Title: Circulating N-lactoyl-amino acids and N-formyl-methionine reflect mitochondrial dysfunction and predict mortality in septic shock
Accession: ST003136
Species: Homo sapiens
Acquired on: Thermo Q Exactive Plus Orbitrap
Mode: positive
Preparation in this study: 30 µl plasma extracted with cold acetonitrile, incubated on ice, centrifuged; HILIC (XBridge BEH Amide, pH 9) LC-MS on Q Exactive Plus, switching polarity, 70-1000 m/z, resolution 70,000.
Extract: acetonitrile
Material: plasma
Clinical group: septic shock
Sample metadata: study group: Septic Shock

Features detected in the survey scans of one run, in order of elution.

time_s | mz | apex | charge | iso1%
260 | 235.118 | 4.8e5 | - | -
260 | 331.197 | 4.1e5 | - | -
260 | 598.088 | 3.8e5 | - | -
260 | 861.173 | 3.8e5 | - | -
260 | 273.145 | 3.6e5 | - | -
260 | 95.062 | 3.2e5 | - | -
260 | 534.125 | 2.6e5 | - | -
260 | 323.074 | 1.9e5 | - | -
260 | 432.186 | 1.8e5 | - | -
260 | 125.004 | 1.8e5 | - | -
260 | 203.116 | 1.7e5 | - | -
260 | 179.045 | 1.6e5 | - | -
260 | 403.031 | 1.5e5 | - | -
260 | 126.012 | 1.3e5 | - | -
260 | 153.041 | 1.3e5 | - | -
261 | 396.072 | 2.0e6 | 1 | 16
261 | 242.068 | 1.1e6 | 2 | 17
261 | 298.186 | 7.0e5 | - | -
261 | 207.123 | 5.6e5 | - | -
261 | 412.046 | 5.4e5 | - | -
261 | 374.091 | 5.1e5 | - | -
261 | 246.098 | 4.2e5 | - | -
261 | 295.126 | 3.2e5 | - | -
261 | 227.103 | 2.4e5 | - | -
261 | 427.611 | 2.0e5 | - | -
261 | 263.139 | 1.9e5 | - | -
261 | 133.086 | 1.9e5 | - | -
261 | 288.180 | 1.8e5 | - | -
261 | 223.118 | 1.6e5 | - | -
261 | 108.044 | 1.5e5 | - | -
261 | 546.254 | 1.5e5 | - | -
261 | 287.197 | 1.4e5 | - | -
261 | 220.129 | 1.3e5 | - | -
262 | 142.086 | 7.8e5 | - | -
262 | 406.134 | 3.3e5 | - | -
262 | 193.082 | 2.5e5 | - | -
262 | 481.258 | 2.3e5 | - | -
262 | 168.077 | 1.6e5 | - | -
262 | 400.269 | 1.6e5 | - | -
262 | 73.028 | 1.5e5 | - | -
